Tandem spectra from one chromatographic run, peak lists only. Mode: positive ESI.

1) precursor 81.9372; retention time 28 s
#mz	Relative intensity
51.942	131
55.935	1000
56.943	293
57.936	41
65.941	248
67.935	125

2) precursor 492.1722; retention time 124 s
#mz	Relative intensity
65.994	219
69.068	207
109.012	1000
110.015	190
120.028	432
125.056	164
146.022	199
200.014	342
201.030	237
258.100	187

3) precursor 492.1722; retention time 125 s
#mz	Relative intensity
81.018	662
109.013	1000
120.028	390
200.023	243
213.074	721
214.078	274
217.030	270
255.080	251
260.090	240
335.112	264

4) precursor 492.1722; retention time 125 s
#mz	Relative intensity
67.004	267
81.018	296
109.013	667
120.028	172
130.062	192
146.020	1000
211.083	344
212.091	171
257.087	264
304.095	162

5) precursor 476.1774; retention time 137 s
#mz	Relative intensity
91.053	565
131.047	166
143.071	352
215.068	123
216.063	159
266.053	1000
334.113	173
357.106	237
358.121	303
370.092	334

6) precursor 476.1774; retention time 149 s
#mz	Relative intensity
69.070	291
92.050	199
109.013	1000
187.085	262
188.093	195
189.122	277
200.027	192
213.063	240
275.094	224
320.094	523

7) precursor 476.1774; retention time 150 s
#mz	Relative intensity
59.058	295
81.019	497
106.030	446
109.013	815
123.042	471
187.079	1000
188.088	485
242.093	284
294.099	396
323.100	462

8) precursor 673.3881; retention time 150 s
#mz	Relative intensity
72.080	102
99.054	1000
100.057	54
171.109	58
246.147	253
317.190	53
345.180	105
355.198	52
356.195	47
426.236	101

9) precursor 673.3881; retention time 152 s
#mz	Relative intensity
72.081	169
99.055	1000
100.057	67
143.120	195
171.109	61
246.146	238
345.183	138
346.180	98
426.244	67
444.243	90

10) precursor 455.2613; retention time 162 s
#mz	Relative intensity
98.094	271
134.041	200
136.042	250
199.118	312
207.145	363
208.077	367
221.121	245
257.121	288
284.155	213
455.263	1000

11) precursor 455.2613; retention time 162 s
#mz	Relative intensity
76.997	523
97.027	888
135.063	672
154.039	462
180.122	486
199.122	997
257.125	635
290.178	488
314.176	463
455.259	1000

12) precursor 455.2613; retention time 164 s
#mz	Relative intensity
124.109	192
145.071	260
165.066	171
183.071	422
199.123	1000
224.142	202
257.129	299
308.185	335
314.174	177
326.164	231

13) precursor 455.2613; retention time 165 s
#mz	Relative intensity
133.097	109
144.081	129
158.087	120
169.079	119
182.092	189
183.084	105
199.123	1000
200.128	500
227.114	230
230.092	139

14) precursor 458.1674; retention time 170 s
#mz	Relative intensity
82.027	216
91.053	925
99.101	288
112.073	355
159.041	257
215.071	328
230.051	241
266.053	1000
267.056	526
344.095	216

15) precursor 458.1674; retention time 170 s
#mz	Relative intensity
91.052	337
104.046	559
222.072	501
228.112	599
243.062	362
266.046	1000
307.127	517
330.081	534
350.105	434
357.101	706

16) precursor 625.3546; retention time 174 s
#mz	Relative intensity
140.070	81
141.069	18
146.018	19
149.918	14
386.146	22
564.307	17
597.378	20
607.367	31
608.341	24
625.357	1000

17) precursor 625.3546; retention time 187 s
#mz	Relative intensity
140.066	33
202.044	13
387.223	36
454.692	19
579.340	16
597.348	41
598.391	16
607.355	16
608.337	11
625.353	1000

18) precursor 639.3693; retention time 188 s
#mz	Relative intensity
96.078	12
118.081	13
340.192	13
342.173	16
512.302	15
607.337	58
608.353	18
611.370	47
635.654	13
639.371	1000

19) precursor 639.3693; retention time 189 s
#mz	Relative intensity
100.055	43
140.070	57
327.202	39
343.160	36
360.764	66
565.308	34
566.317	51
608.347	52
622.321	41
639.371	1000

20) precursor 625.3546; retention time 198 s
#mz	Relative intensity
53.003	20
86.094	26
128.103	18
179.101	17
238.166	16
332.176	25
397.237	18
567.316	16
597.355	18
625.358	1000

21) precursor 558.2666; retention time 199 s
#mz	Relative intensity
119.071	56
143.065	46
238.153	117
316.117	59
385.219	304
386.221	53
395.198	47
449.200	49
513.240	96
558.266	1000

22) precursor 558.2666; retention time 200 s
#mz	Relative intensity
238.151	63
267.102	41
306.111	34
344.122	46
385.220	112
386.223	49
414.164	61
514.253	40
540.252	41
558.265	1000

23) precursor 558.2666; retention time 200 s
#mz	Relative intensity
85.999	68
86.066	62
238.149	72
239.114	111
279.124	52
383.203	70
385.218	135
530.267	55
531.275	95
558.264	1000

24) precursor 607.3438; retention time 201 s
#mz	Relative intensity
67.072	272
310.233	124
366.181	153
420.239	142
465.265	172
492.337	163
498.263	182
536.294	124
579.366	1000
580.385	124

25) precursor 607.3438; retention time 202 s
#mz	Relative intensity
165.097	28
210.112	15
220.754	18
228.972	20
248.173	15
508.304	18
571.317	34
579.341	47
580.354	37
607.347	1000

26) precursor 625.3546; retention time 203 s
#mz	Relative intensity
135.116	24
140.064	45
252.184	20
350.766	25
582.995	19
597.080	19
597.363	42
597.402	17
607.352	39
625.353	1000

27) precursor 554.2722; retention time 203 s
#mz	Relative intensity
181.079	86
249.116	51
340.201	88
384.359	67
385.211	54
423.189	89
427.203	86
526.275	121
527.280	144
554.269	1000

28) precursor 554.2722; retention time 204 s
#mz	Relative intensity
210.899	68
297.126	76
328.135	132
340.197	61
420.192	57
427.204	191
428.219	106
526.273	246
528.273	50
554.277	1000

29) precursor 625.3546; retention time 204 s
#mz	Relative intensity
218.079	15
223.212	14
416.206	30
487.191	14
498.294	18
597.357	78
598.352	13
607.331	14
608.345	15
625.355	1000

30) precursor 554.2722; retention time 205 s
#mz	Relative intensity
131.072	102
178.978	152
237.058	135
249.112	190
295.112	210
396.219	161
413.113	104
435.199	232
527.281	155
554.274	1000

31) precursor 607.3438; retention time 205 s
#mz	Relative intensity
310.165	46
437.213	35
480.298	33
535.312	20
579.355	39
580.354	21
581.367	27
589.326	19
589.376	17
607.344	1000

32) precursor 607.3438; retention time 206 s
#mz	Relative intensity
187.061	18
198.129	39
211.056	15
221.083	20
461.170	17
466.229	21
479.220	18
480.276	20
580.345	34
607.346	1000

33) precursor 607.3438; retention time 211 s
#mz	Relative intensity
106.047	30
140.068	16
193.123	22
321.181	23
323.323	21
394.228	27
522.957	18
535.275	21
579.370	38
607.344	1000

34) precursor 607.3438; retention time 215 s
#mz	Relative intensity
135.000	43
183.115	24
232.101	28
366.154	31
469.231	42
490.096	28
508.312	26
548.160	25
579.342	42
607.343	1000

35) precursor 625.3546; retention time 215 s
#mz	Relative intensity
99.051	24
156.064	24
236.049	47
332.181	27
342.225	37
438.228	29
590.334	27
597.369	29
609.336	47
625.357	1000

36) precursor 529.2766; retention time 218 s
#mz	Relative intensity
73.026	245
91.057	96
352.182	71
402.221	110
405.218	71
442.263	142
459.440	69
473.280	132
501.277	333
529.281	1000

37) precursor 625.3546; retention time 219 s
#mz	Relative intensity
141.067	17
200.099	32
264.159	16
328.179	19
330.211	12
484.309	14
504.199	13
597.355	42
607.364	32
625.355	1000

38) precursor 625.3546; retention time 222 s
#mz	Relative intensity
326.275	14
328.178	35
387.218	15
510.714	23
547.299	14
579.339	14
597.354	25
599.388	22
607.339	59
625.354	1000

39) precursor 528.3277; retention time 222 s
#mz	Relative intensity
147.040	62
209.076	52
258.080	42
266.112	154
425.267	43
441.260	1000
442.266	177
443.262	69
454.284	43
469.248	62

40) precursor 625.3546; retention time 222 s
#mz	Relative intensity
57.031	43
265.864	15
355.182	17
455.212	26
498.303	14
526.319	15
554.288	16
597.360	16
598.356	22
625.357	1000

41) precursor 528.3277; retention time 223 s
#mz	Relative intensity
100.112	101
153.052	69
174.151	109
266.114	121
267.119	64
425.262	55
426.233	53
426.273	63
441.262	1000
442.271	268

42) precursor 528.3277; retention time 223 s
#mz	Relative intensity
59.049	50
135.080	89
174.154	54
175.153	96
266.109	127
269.147	69
425.268	95
426.264	81
441.260	1000
442.265	206

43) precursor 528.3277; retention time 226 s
#mz	Relative intensity
59.012	111
91.057	56
153.043	62
174.143	46
206.117	46
426.256	46
441.258	1000
442.265	381
443.275	65
528.322	89

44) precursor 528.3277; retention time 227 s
#mz	Relative intensity
71.083	125
172.098	128
174.145	191
225.065	134
251.114	246
266.112	389
425.260	114
441.259	1000
442.258	674
443.267	120

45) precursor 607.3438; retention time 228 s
#mz	Relative intensity
118.973	39
138.124	36
219.175	36
236.148	36
320.161	47
535.285	40
535.348	35
562.377	35
579.340	37
607.347	1000

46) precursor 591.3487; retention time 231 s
#mz	Relative intensity
140.062	21
155.048	27
465.270	23
479.238	38
493.240	25
494.236	22
505.269	45
505.297	21
507.253	35
591.348	1000

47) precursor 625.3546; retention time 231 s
#mz	Relative intensity
72.078	21
191.112	19
498.281	18
579.345	21
589.327	17
589.352	25
591.327	22
597.358	38
607.339	70
625.353	1000

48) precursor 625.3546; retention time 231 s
#mz	Relative intensity
143.115	18
201.092	16
526.278	15
526.308	28
553.321	18
580.312	15
597.353	22
598.370	31
607.340	31
625.358	1000

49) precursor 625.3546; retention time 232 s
#mz	Relative intensity
143.112	27
222.031	19
237.113	14
242.281	19
264.161	19
554.345	17
597.354	37
609.329	29
610.235	11
625.358	1000

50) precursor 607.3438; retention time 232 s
#mz	Relative intensity
93.073	40
140.066	61
243.097	20
281.143	22
371.794	20
505.277	22
525.519	27
579.347	37
580.347	33
607.343	1000

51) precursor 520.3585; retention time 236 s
#mz	Relative intensity
71.087	104
81.068	143
106.075	125
111.081	88
135.084	102
161.127	87
174.152	94
433.294	1000
434.293	394
435.304	80

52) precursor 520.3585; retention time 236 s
#mz	Relative intensity
55.053	70
121.063	60
174.151	183
289.871	89
342.192	77
345.211	48
433.290	1000
434.290	357
435.301	41

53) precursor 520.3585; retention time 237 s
#mz	Relative intensity
174.147	164
184.084	41
417.294	131
418.295	75
433.292	1000
434.300	464
435.306	56
461.292	45
520.365	45

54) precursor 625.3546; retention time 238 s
#mz	Relative intensity
85.027	17
140.070	18
310.299	12
457.247	13
526.321	16
597.355	41
598.355	14
607.356	30
608.347	18
625.356	1000

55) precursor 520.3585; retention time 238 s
#mz	Relative intensity
97.063	74
119.080	89
161.128	77
186.073	71
190.991	65
212.137	71
254.148	101
433.291	1000
434.302	527
435.311	109

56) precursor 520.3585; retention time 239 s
#mz	Relative intensity
60.053	64
174.149	178
176.100	98
394.212	50
417.311	53
433.289	1000
434.292	479
435.289	137
446.316	65
478.174	76

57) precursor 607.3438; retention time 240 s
#mz	Relative intensity
140.065	27
210.123	27
249.156	32
303.150	37
365.173	24
421.221	25
488.840	44
579.348	68
580.350	37
607.348	1000

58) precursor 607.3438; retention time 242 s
#mz	Relative intensity
59.046	40
90.974	44
105.034	42
150.050	53
163.083	50
310.172	39
490.278	53
579.347	67
581.360	39
607.345	1000

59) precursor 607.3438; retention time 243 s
#mz	Relative intensity
135.052	29
291.181	25
295.126	38
480.273	77
509.296	26
579.350	57
580.360	33
581.314	34
592.201	25
607.343	1000

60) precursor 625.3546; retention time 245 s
#mz	Relative intensity
69.032	19
328.184	16
499.285	12
527.278	20
527.334	32
589.352	22
595.337	23
597.354	47
607.335	22
625.355	1000

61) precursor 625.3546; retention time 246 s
#mz	Relative intensity
72.080	16
151.820	22
264.167	13
318.060	32
328.188	34
541.266	20
598.365	20
599.384	33
607.359	18
625.359	1000

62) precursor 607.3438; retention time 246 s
#mz	Relative intensity
90.978	25
107.085	31
127.065	45
190.058	32
311.155	25
381.238	22
563.373	31
579.355	91
580.338	24
607.345	1000

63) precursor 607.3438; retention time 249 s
#mz	Relative intensity
60.054	24
87.041	63
140.063	20
153.126	20
311.180	18
420.213	18
469.224	27
488.326	26
579.352	36
607.341	1000

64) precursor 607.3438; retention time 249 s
#mz	Relative intensity
81.032	56
87.093	58
139.113	69
140.065	41
211.122	33
249.122	24
579.344	120
580.359	65
581.345	25
607.346	1000

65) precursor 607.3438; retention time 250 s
#mz	Relative intensity
57.033	44
57.067	22
90.976	25
211.937	22
247.097	38
509.278	32
535.291	40
549.299	38
579.344	33
607.344	1000

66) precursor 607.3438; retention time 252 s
#mz	Relative intensity
182.090	25
238.084	34
356.130	28
356.900	32
479.219	25
499.971	26
522.280	19
580.349	20
581.370	25
607.344	1000

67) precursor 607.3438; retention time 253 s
#mz	Relative intensity
88.049	38
184.067	33
310.168	27
428.308	21
479.224	20
535.293	25
579.354	35
581.370	33
593.321	25
607.346	1000

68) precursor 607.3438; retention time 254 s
#mz	Relative intensity
133.087	22
174.092	24
176.102	24
242.048	19
277.129	21
431.270	32
506.342	16
507.286	43
580.356	25
607.344	1000

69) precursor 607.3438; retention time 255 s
#mz	Relative intensity
109.033	32
210.046	37
420.215	21
437.213	17
495.229	18
522.275	47
531.169	18
579.353	36
580.359	28
607.345	1000

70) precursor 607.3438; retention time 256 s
#mz	Relative intensity
59.046	62
90.974	32
272.087	41
281.299	30
310.177	42
332.173	35
357.402	42
465.786	43
581.352	82
607.345	1000

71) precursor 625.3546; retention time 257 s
#mz	Relative intensity
57.068	17
87.041	36
90.976	18
277.163	34
328.179	34
554.273	16
597.350	47
607.344	18
609.350	13
625.357	1000

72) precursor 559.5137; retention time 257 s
#mz	Relative intensity
88.044	95
114.069	60
131.086	27
240.022	44
294.951	44
303.215	28
404.283	52
489.423	79
515.319	32
559.516	1000

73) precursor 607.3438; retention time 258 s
#mz	Relative intensity
58.075	49
88.046	25
120.047	25
121.105	29
165.103	38
481.282	24
505.284	27
536.261	51
579.350	53
607.347	1000

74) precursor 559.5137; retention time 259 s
#mz	Relative intensity
57.031	123
86.096	64
133.086	60
138.035	88
226.119	63
394.299	70
418.289	64
433.286	70
475.299	178
559.513	1000

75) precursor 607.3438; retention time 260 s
#mz	Relative intensity
89.058	43
250.143	50
368.165	44
469.256	26
509.316	24
536.258	36
579.345	59
580.361	34
591.329	25
607.348	1000

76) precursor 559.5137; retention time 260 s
#mz	Relative intensity
59.047	122
72.083	63
85.027	73
113.060	75
195.061	86
393.301	103
475.301	465
476.303	104
488.343	141
559.515	1000

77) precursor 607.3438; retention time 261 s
#mz	Relative intensity
87.041	16
108.076	36
198.049	25
217.114	20
264.175	15
341.131	13
480.231	27
579.349	48
579.520	14
607.344	1000

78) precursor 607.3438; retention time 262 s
#mz	Relative intensity
130.006	51
165.075	34
223.091	25
283.266	22
480.271	39
509.318	23
579.340	66
579.371	22
580.351	38
607.344	1000

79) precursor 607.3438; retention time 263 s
#mz	Relative intensity
150.087	20
180.140	18
262.147	18
437.227	20
455.279	23
480.287	14
503.258	34
579.347	49
580.350	45
607.346	1000

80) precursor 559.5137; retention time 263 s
#mz	Relative intensity
84.078	113
317.184	45
416.275	38
428.319	56
475.297	90
476.298	85
488.356	102
515.314	48
517.340	42
559.521	1000

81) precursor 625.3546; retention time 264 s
#mz	Relative intensity
57.030	41
85.103	34
123.116	14
480.296	27
510.367	17
559.398	16
592.346	20
597.368	36
610.292	15
625.363	1000

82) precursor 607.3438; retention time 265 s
#mz	Relative intensity
74.098	36
130.062	52
179.118	28
269.113	35
310.302	39
348.187	34
356.191	37
579.352	71
588.277	50
607.348	1000

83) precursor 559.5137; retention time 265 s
#mz	Relative intensity
226.124	32
234.150	37
291.148	76
331.049	36
469.308	50
475.291	35
488.323	37
513.389	38
516.799	28
559.517	1000

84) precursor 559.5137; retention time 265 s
#mz	Relative intensity
108.057	82
115.080	29
150.134	52
330.394	40
388.270	48
399.203	30
447.184	16
475.291	51
515.314	35
559.515	1000

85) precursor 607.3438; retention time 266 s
#mz	Relative intensity
97.065	22
129.991	24
229.155	92
458.313	25
505.272	23
536.322	34
579.342	62
580.350	61
582.329	27
607.345	1000

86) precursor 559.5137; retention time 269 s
#mz	Relative intensity
72.086	56
133.085	45
154.078	78
163.108	48
175.109	51
199.143	70
275.106	60
278.172	105
488.334	57
559.514	1000

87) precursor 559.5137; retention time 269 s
#mz	Relative intensity
69.070	23
113.055	41
237.158	25
262.116	30
327.295	22
489.324	76
514.372	25
516.324	30
541.393	56
559.512	1000

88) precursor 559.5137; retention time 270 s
#mz	Relative intensity
112.109	43
148.073	83
233.108	53
242.153	53
473.287	35
488.339	33
491.320	43
505.486	37
515.314	39
559.516	1000

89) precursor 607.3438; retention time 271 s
#mz	Relative intensity
59.046	25
310.171	19
346.189	33
468.233	22
524.284	24
536.299	28
564.181	19
579.339	51
580.382	24
607.344	1000

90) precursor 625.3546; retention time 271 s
#mz	Relative intensity
57.035	23
329.220	16
348.173	17
510.320	11
567.326	18
580.353	10
583.322	9
597.354	50
598.364	10
625.355	1000

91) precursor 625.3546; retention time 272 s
#mz	Relative intensity
203.114	12
291.172	15
320.185	15
329.187	11
390.224	28
554.272	26
597.354	40
607.334	27
609.340	14
625.356	1000

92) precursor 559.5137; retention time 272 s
#mz	Relative intensity
64.975	56
88.046	28
89.059	69
97.015	53
133.081	9
335.212	29
390.375	5
441.202	12
515.328	56
559.514	1000

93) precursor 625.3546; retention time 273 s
#mz	Relative intensity
184.886	11
264.168	10
291.106	29
467.231	18
499.302	11
526.305	10
595.325	25
597.353	32
598.358	9
625.357	1000

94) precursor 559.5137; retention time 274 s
#mz	Relative intensity
57.068	45
207.094	104
265.137	92
292.793	52
321.146	44
338.074	45
377.156	39
399.253	50
485.247	25
559.516	1000

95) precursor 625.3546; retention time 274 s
#mz	Relative intensity
283.260	24
330.092	14
498.288	19
499.232	12
508.266	14
589.322	12
597.357	37
599.384	12
607.339	13
625.359	1000

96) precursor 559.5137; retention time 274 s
#mz	Relative intensity
71.050	34
73.061	39
101.064	68
121.104	23
151.143	34
393.217	17
457.270	35
477.108	24
515.344	37
559.519	1000

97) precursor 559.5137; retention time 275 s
#mz	Relative intensity
87.045	80
101.064	32
139.074	61
476.275	40
515.326	39
559.516	1000

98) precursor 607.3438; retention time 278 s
#mz	Relative intensity
206.097	22
282.148	46
288.191	53
507.268	25
508.313	63
543.943	56
579.341	38
579.363	31
581.356	49
607.345	1000

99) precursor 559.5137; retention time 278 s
#mz	Relative intensity
73.031	50
85.027	95
105.067	123
135.080	31
163.819	156
304.280	38
369.233	31
515.306	43
516.327	45
559.514	1000

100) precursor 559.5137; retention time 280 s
#mz	Relative intensity
81.070	26
86.098	27
148.031	55
256.926	10
297.135	8
503.288	9
515.328	12
559.515	1000

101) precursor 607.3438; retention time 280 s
#mz	Relative intensity
89.062	39
156.171	30
222.088	31
309.083	48
465.226	28
468.228	27
480.295	40
579.333	33
580.344	33
607.346	1000

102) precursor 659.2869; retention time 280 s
#mz	Relative intensity
86.095	47
99.059	37
391.167	69
392.183	30
565.316	24
605.327	45
623.338	227
624.345	128
625.354	41
659.286	1000

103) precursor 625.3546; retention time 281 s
#mz	Relative intensity
181.158	11
210.115	11
264.163	18
527.305	12
574.079	10
597.360	24
598.356	12
598.378	12
608.349	23
625.358	1000

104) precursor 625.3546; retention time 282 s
#mz	Relative intensity
189.158	11
421.264	13
497.227	15
527.345	15
539.317	14
590.341	10
597.354	20
597.453	10
598.358	15
625.357	1000

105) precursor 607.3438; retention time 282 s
#mz	Relative intensity
99.041	17
178.118	22
194.107	38
310.307	21
321.200	18
324.287	39
480.235	27
579.357	43
581.328	25
607.347	1000

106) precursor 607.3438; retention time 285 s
#mz	Relative intensity
166.088	48
264.167	35
310.168	42
406.290	23
481.286	37
535.282	25
579.336	60
580.345	98
580.373	35
607.343	1000

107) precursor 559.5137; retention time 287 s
#mz	Relative intensity
85.100	83
103.042	109
117.058	39
132.087	55
257.191	30
377.259	43
503.296	30
515.329	19
555.668	27
559.515	1000

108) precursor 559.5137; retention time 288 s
#mz	Relative intensity
56.059	96
90.065	54
95.082	58
125.074	47
193.081	65
219.212	104
498.389	46
513.339	52
543.435	58
559.517	1000

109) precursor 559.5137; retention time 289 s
#mz	Relative intensity
64.975	103
85.101	71
87.041	48
285.929	29
324.357	54
348.787	33
446.290	58
515.321	23
534.313	53
559.518	1000

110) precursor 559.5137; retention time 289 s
#mz	Relative intensity
59.057	79
124.052	24
183.061	42
376.214	27
399.238	36
424.145	59
457.267	35
515.305	22
516.310	30
559.516	1000

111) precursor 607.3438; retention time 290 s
#mz	Relative intensity
83.083	41
87.040	39
249.116	24
311.183	34
320.172	26
326.295	30
422.193	34
481.285	25
579.344	49
607.345	1000

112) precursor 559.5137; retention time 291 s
#mz	Relative intensity
55.053	25
101.921	35
153.053	46
243.095	32
378.175	45
400.248	21
469.315	25
472.340	38
495.365	35
559.517	1000

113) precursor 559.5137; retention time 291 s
#mz	Relative intensity
59.046	25
69.067	54
89.056	122
121.103	60
159.120	80
244.149	52
431.380	24
476.030	26
559.519	1000

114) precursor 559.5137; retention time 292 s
#mz	Relative intensity
83.086	119
89.054	82
159.123	45
182.042	114
191.108	45
257.144	100
297.134	55
371.237	62
457.274	105
559.515	1000

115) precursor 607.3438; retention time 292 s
#mz	Relative intensity
210.123	21
308.295	21
338.215	21
420.216	24
480.290	42
507.298	22
508.313	30
536.273	18
579.355	59
607.345	1000

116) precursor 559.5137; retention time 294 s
#mz	Relative intensity
80.056	137
85.996	109
126.060	110
129.065	93
183.071	102
301.087	75
352.349	102
457.268	75
513.366	200
559.519	1000

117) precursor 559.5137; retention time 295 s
#mz	Relative intensity
71.085	63
85.062	94
176.028	60
192.073	55
247.067	92
266.115	52
288.149	55
456.320	48
513.404	61
559.515	1000

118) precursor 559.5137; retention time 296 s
#mz	Relative intensity
73.028	80
135.115	64
243.042	62
291.076	103
295.075	60
305.141	60
307.148	88
324.886	105
521.280	59
559.516	1000

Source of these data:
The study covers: Scopulariopsis sp, Beauveria sp.
MS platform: 6545 Quadrupole Time-of-Flight
Strain: CMB-F333
Material: fungal culture extract
Extract: ethyl acetate
Dataset: FISH LIBRARY Lipodepsipeptides
